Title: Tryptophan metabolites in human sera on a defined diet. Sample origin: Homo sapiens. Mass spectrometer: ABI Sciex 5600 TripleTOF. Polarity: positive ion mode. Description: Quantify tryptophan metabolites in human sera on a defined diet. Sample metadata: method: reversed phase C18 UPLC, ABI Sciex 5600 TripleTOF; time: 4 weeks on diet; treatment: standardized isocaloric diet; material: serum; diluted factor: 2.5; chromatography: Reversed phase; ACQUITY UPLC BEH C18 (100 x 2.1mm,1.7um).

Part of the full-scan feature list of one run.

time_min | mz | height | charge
17.90 | 354.343 | 1.6e2 | -
17.90 | 261.158 | 1.5e2 | -
17.90 | 181.145 | 1.4e2 | -
17.90 | 165.180 | 1.3e2 | -
17.90 | 390.818 | 1.3e2 | -
17.90 | 84.003 | 1.1e2 | -
17.90 | 416.315 | 1.1e2 | -
17.90 | 377.372 | 1.0e2 | -
17.90 | 156.153 | 9.8e1 | -
17.94 | 353.340 | 4.8e2 | 2
17.94 | 52.021 | 3.8e2 | -
17.94 | 51.013 | 6.6e1 | -
17.98 | 349.252 | 6.3e2 | -
17.98 | 269.256 | 6.0e2 | -
17.98 | 327.262 | 2.2e2 | -
17.98 | 489.410 | 2.1e2 | -
17.98 | 151.162 | 1.6e2 | -
17.98 | 177.181 | 1.5e2 | -
17.98 | 263.262 | 1.2e2 | -
17.98 | 125.105 | 1.2e2 | -
17.98 | 342.820 | 1.2e2 | -
17.98 | 369.339 | 1.0e2 | -
17.98 | 356.838 | 1.0e2 | -
17.98 | 283.207 | 9.3e1 | -
17.98 | 193.142 | 7.5e1 | -
17.98 | 487.394 | 7.1e1 | -
18.02 | 221.177 | 4.7e2 | -
18.02 | 379.202 | 4.0e2 | -
18.02 | 235.195 | 3.8e2 | -
18.02 | 361.209 | 2.3e2 | -
18.02 | 167.122 | 1.5e2 | -
18.02 | 149.107 | 7.7e1 | -
18.02 | 84.966 | 7.4e1 | -
18.02 | 153.106 | 6.1e1 | -
18.02 | 123.091 | 3.3e1 | -
18.06 | 475.432 | 1.8e2 | -
18.06 | 475.395 | 1.6e2 | -
18.06 | 419.363 | 1.5e2 | -
18.06 | 453.408 | 1.4e2 | -
18.06 | 413.371 | 1.4e2 | -
18.06 | 421.378 | 1.3e2 | -
18.06 | 349.327 | 1.0e2 | -
18.06 | 313.312 | 9.1e1 | -
18.09 | 445.384 | 1.3e2 | -
18.09 | 315.291 | 1.1e2 | -
18.09 | 57.056 | 6.4e1 | -
18.13 | 491.432 | 2.7e2 | -
18.13 | 465.408 | 1.2e2 | -
18.13 | 428.302 | 1.0e2 | -
18.17 | 55.045 | 3.7e2 | -
18.17 | 352.333 | 2.4e2 | -
18.17 | 427.296 | 1.3e2 | -
18.17 | 385.343 | 9.1e1 | -
18.17 | 251.228 | 7.8e1 | -
18.17 | 158.979 | 7.2e1 | -
18.17 | 234.117 | 6.7e1 | -
18.17 | 392.825 | 5.0e1 | -
18.17 | 271.294 | 3.9e1 | -
18.17 | 480.392 | 3.7e1 | -
18.21 | 371.309 | 6.2e2 | 1
18.21 | 317.269 | 5.6e2 | -
18.21 | 338.381 | 3.7e2 | -
18.21 | 264.298 | 3.3e2 | -
18.21 | 457.405 | 2.8e2 | 1
18.21 | 367.378 | 2.3e2 | -
18.21 | 394.375 | 1.9e2 | -
18.21 | 473.417 | 1.8e2 | -
18.21 | 400.816 | 1.6e2 | -
18.21 | 300.178 | 1.3e2 | -
18.21 | 239.116 | 1.2e2 | -
18.21 | 301.177 | 1.0e2 | -
18.21 | 442.355 | 9.8e1 | -
18.21 | 295.184 | 9.2e1 | -
18.21 | 242.311 | 8.3e1 | -
18.21 | 308.282 | 8.0e1 | -
18.21 | 306.194 | 6.6e1 | -
18.21 | 297.312 | 4.8e1 | -
18.21 | 435.323 | 4.8e1 | -
18.21 | 365.190 | 4.6e1 | -
18.25 | 308.329 | 4.2e2 | -
18.25 | 399.312 | 2.3e2 | -
18.25 | 380.298 | 2.1e2 | 2
18.25 | 383.835 | 7.9e1 | -
18.25 | 237.136 | 6.5e1 | -
18.25 | 249.209 | 5.5e1 | -
18.25 | 157.099 | 5.2e1 | -
18.25 | 61.011 | 3.5e1 | -
18.29 | 339.385 | 1.8e2 | -
18.29 | 447.434 | 1.3e2 | -
18.32 | 344.830 | 2.6e2 | -
18.32 | 371.812 | 2.3e2 | -
18.32 | 136.124 | 1.9e2 | -
18.32 | 54.036 | 1.4e2 | -
18.32 | 352.834 | 1.0e2 | -
18.32 | 393.378 | 9.5e1 | -
18.32 | 171.117 | 8.9e1 | -
18.32 | 255.224 | 8.4e1 | -
18.32 | 393.255 | 7.1e1 | -
18.32 | 52.009 | 4.1e1 | -
18.40 | 187.078 | 8.7e1 | -
